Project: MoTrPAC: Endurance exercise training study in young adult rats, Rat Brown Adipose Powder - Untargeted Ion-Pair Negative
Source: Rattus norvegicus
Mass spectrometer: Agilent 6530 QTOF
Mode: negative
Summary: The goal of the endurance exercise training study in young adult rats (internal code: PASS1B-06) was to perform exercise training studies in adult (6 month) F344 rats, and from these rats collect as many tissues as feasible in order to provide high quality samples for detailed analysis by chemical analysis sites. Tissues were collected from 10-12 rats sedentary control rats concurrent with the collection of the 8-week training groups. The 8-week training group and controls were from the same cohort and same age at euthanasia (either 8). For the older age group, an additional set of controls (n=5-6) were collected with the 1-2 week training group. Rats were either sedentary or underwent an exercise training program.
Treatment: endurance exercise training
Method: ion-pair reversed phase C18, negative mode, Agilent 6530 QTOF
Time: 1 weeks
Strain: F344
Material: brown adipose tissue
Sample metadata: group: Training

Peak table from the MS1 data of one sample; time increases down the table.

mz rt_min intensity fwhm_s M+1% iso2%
554.293 14.75 2.4e3 14 - -
822.596 14.75 2.1e3 7 - -
143.986 14.75 2.0e3 40 - -
567.345 14.77 7.4e3 4 51 16
401.893 14.77 6.1e3 7 - -
953.433 14.77 4.3e3 5 - -
1129.147 14.77 4.3e3 8 - -
579.297 14.77 3.6e3 5 - -
523.303 14.79 3.7e3 6 - -
570.319 14.79 3.4e3 6 - -
569.272 14.80 6.7e3 7 - -
656.831 14.80 6.3e3 10 - -
826.784 14.80 4.7e3 11 - -
996.742 14.80 2.8e3 10 - -
1038.017 14.80 2.6e3 11 - -
799.214 14.80 2.4e3 4 - -
557.428 14.82 5.5e3 5 - -
1089.991 14.82 3.8e3 10 - -
561.357 14.82 2.7e3 29 - -
382.130 14.82 2.5e3 13 - -
410.236 14.84 9.4e3 5 - -
1005.005 14.84 4.7e3 10 - -
637.361 14.84 3.3e3 9 - -
1174.968 14.84 2.6e3 10 - -
914.275 14.84 2.1e3 7 - -
744.321 14.84 2.1e3 10 - -
921.030 14.84 2.1e3 9 64 -
450.264 14.85 9.5e3 5 30 -
835.049 14.85 8.3e3 12 26 16
531.271 14.85 8.1e3 5 37 -
663.293 14.85 6.9e3 7 31 -
843.312 14.85 6.8e3 10 46 25
581.120 14.85 4.9e3 10 - -
1013.268 14.85 4.5e3 9 45 -
829.295 14.85 3.4e3 11 - -
605.247 14.85 2.9e3 5 - -
818.500 14.85 2.7e3 7 - -
535.242 14.85 2.2e3 4 - -
388.179 14.85 2.1e3 9 - -
673.358 14.87 9.4e3 9 42 19
407.188 14.87 9.1e3 10 25 -
758.335 14.87 6.8e3 9 44 20
557.385 14.87 6.5e3 4 - -
552.331 14.87 6.4e3 4 40 -
378.157 14.87 4.0e3 4 - -
852.584 14.87 3.2e3 9 47 -
337.185 14.87 3.1e3 9 - -
494.331 14.87 2.5e3 9 - -
471.216 14.87 2.4e3 4 - -
115.921 14.87 2.3e3 9 - -
571.290 14.89 7.5e3 4 - -
928.290 14.89 6.7e3 9 32 -
929.495 14.89 4.4e3 6 - -
566.332 14.89 4.0e3 7 - -
659.343 14.89 3.0e3 17 - -
1098.245 14.89 2.9e3 9 49 -
998.289 14.89 2.3e3 8 - -
335.190 14.89 2.2e3 8 - -
738.279 14.89 2.1e3 6 - -
225.186 14.89 2.0e3 6 - -
920.027 14.90 7.0e3 12 - -
1008.669 14.90 2.6e3 8 50 -
297.243 14.90 2.3e3 11 - -
467.312 14.90 2.2e3 9 - -
415.353 14.90 2.0e3 7 - -
812.455 14.94 2.1e3 5 - -
850.470 14.95 8.0e3 8 - -
892.516 14.95 6.6e3 7 - -
694.234 14.95 5.8e3 7 - -
779.210 14.95 4.4e3 8 - -
872.454 14.95 3.8e3 8 - -
835.511 14.95 3.7e3 5 - -
303.233 14.95 3.6e3 6 - -
594.303 14.95 3.4e3 5 - -
957.428 14.95 2.9e3 7 - -
884.253 14.95 2.6e3 6 - -
864.190 14.95 2.6e3 10 - -
972.370 14.97 6.9e3 6 60 -
826.469 14.97 6.6e3 6 49 19
1002.321 14.97 6.0e3 8 46 -
953.494 14.97 6.0e3 7 62 -
622.308 14.97 6.0e3 3 - -
482.349 14.97 5.0e3 4 - -
1026.321 14.97 4.6e3 8 50 -
740.257 14.97 3.7e3 3 - -
485.325 14.97 3.3e3 4 - -
825.233 14.97 3.1e3 4 - -
1038.472 14.97 3.1e3 7 - -
848.453 14.97 3.1e3 9 - -
933.431 14.97 2.2e3 5 - -
598.308 14.97 2.1e3 4 - -
161.093 14.97 2.0e3 6 - -
1076.334 14.97 2.0e3 6 - -
670.233 14.99 8.8e3 5 32 -
945.231 14.99 7.9e3 5 39 -
526.292 14.99 7.5e3 5 - -
687.325 14.99 6.1e3 5 44 -
755.213 14.99 5.6e3 8 39 -
684.350 14.99 4.9e3 6 45 -
840.188 14.99 4.9e3 4 28 -
1128.588 14.99 4.5e3 5 72 -
411.243 14.99 3.9e3 7 - -
854.501 14.99 3.1e3 5 - -
925.166 14.99 2.6e3 5 - -
632.336 14.99 2.3e3 4 - -
528.303 14.99 2.2e3 11 - -
1092.647 14.99 2.1e3 4 - -
1123.446 14.99 1.9e3 5 - -
1030.208 15.00 6.3e3 5 - -
1114.623 15.00 4.6e3 4 - -
1115.187 15.00 4.4e3 5 26 -
383.292 15.00 2.6e3 4 - -
911.203 15.00 2.5e3 4 - -
1010.143 15.00 2.0e3 8 - -
655.422 15.02 9.0e3 5 65 14
1019.611 15.02 7.2e3 5 61 19
557.362 15.02 7.1e3 6 34 -
741.245 15.02 6.7e3 4 - -
543.307 15.02 5.7e3 6 - -
1104.588 15.02 3.8e3 3 57 -
1074.320 15.02 3.1e3 8 56 -
546.284 15.02 2.6e3 7 - -
620.356 15.02 2.0e3 4 - -
995.611 15.04 7.9e3 5 53 -
660.350 15.04 7.3e3 6 38 -
646.234 15.04 5.3e3 6 28 -
1090.624 15.04 4.5e3 4 - -
540.334 15.04 4.2e3 6 - -
1080.590 15.04 3.6e3 5 52 -
731.212 15.04 3.5e3 5 - -
353.218 15.04 2.7e3 16 - -
1165.569 15.04 2.5e3 3 - -
970.352 15.04 1.9e3 5 - -
1006.210 15.05 8.5e3 7 32 19
1091.187 15.05 6.6e3 6 31 -
1176.164 15.05 5.3e3 7 23 -
830.501 15.05 3.9e3 6 50 -
504.310 15.05 3.4e3 6 - -
271.228 15.05 3.0e3 7 - -
816.188 15.05 2.3e3 8 - -
564.334 15.05 2.2e3 4 53 -
816.485 15.05 2.0e3 6 52 -
509.290 15.07 9.0e3 5 - -
858.533 15.07 8.9e3 5 51 30
349.205 15.07 5.1e3 5 32 -
943.510 15.07 4.8e3 4 39 -
671.353 15.07 2.1e3 7 - -
519.366 15.07 2.1e3 5 - -
1066.711 15.07 1.9e3 8 63 -
509.156 15.09 8.5e3 11 - -
433.237 15.09 4.7e3 5 - -
975.498 15.09 3.9e3 3 40 -
496.232 15.09 3.9e3 6 - -
496.265 15.09 3.5e3 5 - -
251.202 15.09 3.4e3 5 - -
447.215 15.09 3.1e3 4 - -
496.307 15.09 3.0e3 11 - -
1157.281 15.09 2.2e3 6 47 -
421.205 15.09 2.2e3 10 - -
594.133 15.10 6.3e3 12 30 -
852.237 15.10 4.3e3 5 34 -
568.252 15.10 2.7e3 4 - -
937.215 15.10 2.7e3 5 - -
679.306 15.10 2.7e3 5 - -
1072.302 15.10 2.6e3 7 54 -
767.260 15.12 5.4e3 5 - -
611.272 15.12 4.2e3 6 - -
472.302 15.12 2.7e3 5 - -
696.250 15.12 2.7e3 5 - -
716.314 15.12 2.3e3 5 - -
781.227 15.12 2.1e3 5 - -
801.291 15.12 1.9e3 5 - -
628.363 15.14 6.0e3 7 - -
647.321 15.14 5.4e3 5 - -
569.322 15.14 2.7e3 11 - -
897.231 15.15 9.6e3 6 - -
982.209 15.15 6.6e3 6 35 -
573.423 15.15 6.3e3 5 27 -
834.533 15.15 4.5e3 6 44 -
1067.185 15.15 4.5e3 6 37 15
367.231 15.15 4.2e3 12 - -
1152.164 15.15 4.1e3 5 40 -
680.363 15.15 3.6e3 5 54 -
639.327 15.15 3.4e3 4 - -
1052.653 15.15 3.0e3 4 60 -
607.261 15.17 4.7e3 5 42 -
629.243 15.17 2.4e3 5 - -
571.854 15.19 8.0e3 14 - -
486.876 15.19 7.5e3 15 - -
741.809 15.19 7.1e3 13 - -
826.787 15.19 6.0e3 12 - -
911.764 15.19 5.0e3 13 - -
594.268 15.19 5.0e3 5 - -
544.283 15.19 4.4e3 38 - -
473.230 15.19 4.3e3 5 - -
231.944 15.19 4.3e3 13 - -
849.066 15.19 4.3e3 12 31 -
996.742 15.19 4.0e3 11 - -
316.921 15.19 3.9e3 14 - -
417.211 15.19 3.5e3 8 32 -
656.367 15.19 2.9e3 6 - -
593.369 15.19 2.6e3 6 - -
1166.697 15.19 2.5e3 11 - -
651.079 15.19 2.3e3 13 - -
457.401 15.19 2.1e3 6 - -
1103.999 15.19 2.1e3 15 - -
574.332 15.19 1.9e3 5 - -
656.832 15.20 8.2e3 12 - -
572.304 15.20 6.4e3 5 33 -
679.111 15.20 5.3e3 12 30 -
764.088 15.20 5.2e3 11 26 -
1019.021 15.20 3.2e3 11 29 -
934.044 15.20 3.2e3 11 22 -
679.250 15.20 2.6e3 6 - -
764.224 15.20 2.0e3 5 - -
1188.977 15.20 2.0e3 9 - -
297.243 15.20 2.0e3 9 - -
401.899 15.22 7.5e3 13 - -
303.201 15.22 6.0e3 5 - -
438.270 15.22 3.3e3 5 45 -
1081.720 15.22 2.9e3 11 - -
730.311 15.22 2.7e3 4 - -
801.530 15.22 2.4e3 4 - -
568.321 15.22 2.1e3 18 - -
801.234 15.24 8.6e3 6 28 -
549.320 15.24 8.1e3 6 40 -
604.364 15.24 6.9e3 5 40 -
425.258 15.24 6.9e3 5 27 -
886.212 15.24 5.8e3 6 42 -
971.189 15.24 5.2e3 5 32 -
673.368 15.24 4.8e3 5 48 -
1056.166 15.24 4.4e3 6 - -
502.295 15.24 4.0e3 5 - -
543.329 15.24 3.3e3 5 - -
719.276 15.24 3.1e3 5 - -
161.093 15.24 3.0e3 6 - -
923.653 15.24 2.9e3 4 - -
889.230 15.24 2.9e3 4 - -
205.084 15.24 2.7e3 6 - -
570.326 15.24 2.5e3 8 - -
733.227 15.24 2.3e3 4 - -
804.253 15.24 2.2e3 4 - -
464.340 15.24 2.2e3 5 - -
974.207 15.24 2.1e3 4 - -
458.349 15.25 6.3e3 4 27 -
563.272 15.25 6.2e3 4 - -
461.322 15.25 5.9e3 5 32 -
668.314 15.25 5.9e3 4 39 -
753.292 15.25 5.5e3 4 - -
838.270 15.25 4.7e3 4 - -
684.408 15.25 4.2e3 5 27 -
648.249 15.25 3.6e3 4 - -
1141.143 15.25 3.5e3 4 - -
692.315 15.25 3.4e3 5 - -
461.366 15.25 3.1e3 6 - -
390.312 15.25 2.9e3 36 - -
398.328 15.25 2.6e3 6 - -
1008.224 15.25 2.5e3 4 - -
923.246 15.25 2.5e3 4 - -
713.353 15.25 2.2e3 5 - -
526.459 15.25 2.1e3 6 - -
772.364 15.25 2.1e3 4 - -
924.370 15.27 5.5e3 5 53 -
585.304 15.27 5.4e3 7 - -
469.284 15.27 4.0e3 6 - -
460.284 15.27 4.0e3 5 35 -
792.189 15.27 3.9e3 4 - -
622.234 15.29 7.6e3 4 20 -
1019.650 15.29 5.8e3 4 55 -
707.212 15.29 4.2e3 4 - -
1041.632 15.29 2.6e3 5 - -
513.310 15.29 2.5e3 4 - -
299.201 15.29 2.4e3 6 - -
877.165 15.29 2.2e3 4 - -
1032.588 15.30 7.2e3 5 53 22
362.195 15.30 4.9e3 5 31 -
534.281 15.30 4.5e3 5 - -
359.221 15.30 4.3e3 5 - -
1117.566 15.30 4.2e3 4 55 -
143.992 15.30 4.1e3 25 - -
792.484 15.30 2.3e3 8 44 -
540.332 15.32 4.9e3 5 - -
1134.656 15.32 3.4e3 5 69 -
724.303 15.32 3.2e3 7 32 -
721.326 15.32 3.2e3 6 43 -
530.303 15.32 2.7e3 5 - -
718.353 15.32 2.6e3 5 - -
382.296 15.32 2.4e3 4 - -
309.204 15.34 8.9e3 4 22 -
806.501 15.34 4.9e3 7 73 32
820.516 15.34 4.4e3 7 41 -
528.474 15.34 3.8e3 19 45 -
904.567 15.34 2.4e3 5 69 -
472.233 15.35 8.9e3 6 28 -
1067.648 15.35 3.7e3 5 56 -
381.247 15.35 3.3e3 13 39 -
494.214 15.35 2.1e3 6 - -
608.354 15.35 1.9e3 7 - -
1067.186 15.37 8.0e3 9 - -
1152.164 15.37 5.0e3 10 30 -
351.221 15.37 5.0e3 6 - -
484.364 15.37 4.6e3 6 41 -
950.386 15.37 4.4e3 5 42 -
487.339 15.37 3.4e3 6 - -
1152.626 15.37 3.2e3 5 47 -
1026.317 15.37 3.1e3 8 46 -
405.224 15.37 2.8e3 5 - -
684.299 15.39 5.0e3 5 - -
742.272 15.39 3.9e3 5 - -
413.292 15.39 3.4e3 4 - -
827.249 15.39 2.3e3 5 39 -
569.343 15.39 2.2e3 5 - -
997.206 15.39 2.0e3 4 - -
769.277 15.39 2.0e3 5 - -
683.389 15.39 1.9e3 5 - -
321.211 15.40 9.3e3 5 - -
1058.605 15.40 5.7e3 5 53 -
1143.582 15.40 3.7e3 5 61 -
999.642 15.42 9.7e3 5 55 18
818.205 15.42 7.9e3 7 30 -
903.182 15.42 5.8e3 6 21 -
988.161 15.42 4.1e3 6 32 -
957.597 15.42 3.8e3 4 71 -
1073.136 15.42 2.9e3 6 - -
541.292 15.42 2.6e3 6 - -
561.303 15.42 2.4e3 5 - -
1158.114 15.42 2.2e3 6 - -
363.222 15.42 2.2e3 4 - -
1078.669 15.44 9.0e3 6 57 20
1104.683 15.44 6.4e3 5 60 -
1084.618 15.44 5.3e3 5 58 17
662.366 15.44 4.7e3 6 43 -
1163.646 15.44 4.3e3 6 61 22
1052.336 15.44 3.9e3 9 61 -
1169.597 15.44 3.7e3 4 52 -
1189.661 15.44 3.7e3 5 57 -
613.288 15.44 3.2e3 5 - -
1008.225 15.45 7.1e3 6 42 12
729.386 15.45 6.3e3 5 47 -
1093.201 15.45 5.4e3 6 45 -
1178.180 15.45 5.0e3 6 27 -
774.564 15.45 4.4e3 5 38 -
633.353 15.45 3.9e3 5 34 -
435.251 15.45 3.9e3 7 - -
498.248 15.45 3.0e3 7 - -
335.221 15.47 8.6e3 6 24 -
338.195 15.47 8.3e3 6 - -
395.248 15.47 6.5e3 4 21 -
420.199 15.47 2.0e3 4 - -
996.744 15.49 5.2e3 4 - -
1081.718 15.49 3.2e3 5 - -
457.400 15.49 2.6e3 7 - -
848.581 15.49 2.4e3 4 75 -
821.438 15.49 2.3e3 4 - -
1166.694 15.49 2.2e3 7 - -
509.148 15.49 2.2e3 5 - -
603.435 15.49 2.1e3 4 - -
572.328 15.50 3.0e3 6 - -
1120.669 15.52 3.3e3 4 67 -
568.359 15.52 3.1e3 4 48 -
1194.163 15.54 7.7e3 7 31 18
1094.651 15.54 5.2e3 5 52 17
439.275 15.54 4.7e3 5 - -
766.301 15.54 3.6e3 5 36 -
763.325 15.54 2.4e3 4 - -
1179.629 15.54 2.1e3 4 84 -
241.217 15.55 9.1e3 5 - -
483.301 15.55 4.2e3 5 - -
518.286 15.55 3.1e3 5 - -
1143.570 15.55 2.7e3 4 69 -
640.347 15.55 2.2e3 6 - -
606.238 15.57 7.6e3 6 28 -
776.194 15.57 4.9e3 5 31 -
1058.592 15.57 4.6e3 5 - -
861.171 15.57 3.7e3 5 - -
743.446 15.57 2.8e3 7 60 -
529.432 15.57 2.7e3 4 - -
499.279 15.57 2.3e3 6 - -
925.539 15.57 2.1e3 4 - -
538.350 15.59 8.4e3 6 32 -
691.217 15.59 6.8e3 5 24 -
782.570 15.59 3.1e3 5 - -
946.148 15.59 2.9e3 6 - -
798.565 15.59 2.8e3 5 67 -
1031.125 15.59 2.5e3 7 - -
504.311 15.59 2.3e3 6 - -
623.416 15.60 9.6e3 7 52 -
470.214 15.60 5.7e3 6 30 -
485.144 15.60 4.9e3 6 - -
467.240 15.60 4.9e3 4 32 -
711.283 15.60 3.0e3 5 - -
796.258 15.60 2.9e3 8 - -
482.169 15.60 2.7e3 5 - -
626.306 15.60 2.7e3 6 - -
881.236 15.60 2.4e3 5 - -
487.140 15.60 2.1e3 4 - -
708.395 15.60 2.0e3 9 55 -
609.351 15.62 5.7e3 5 44 -
737.489 15.62 5.5e3 5 44 -
358.297 15.62 3.1e3 4 - -
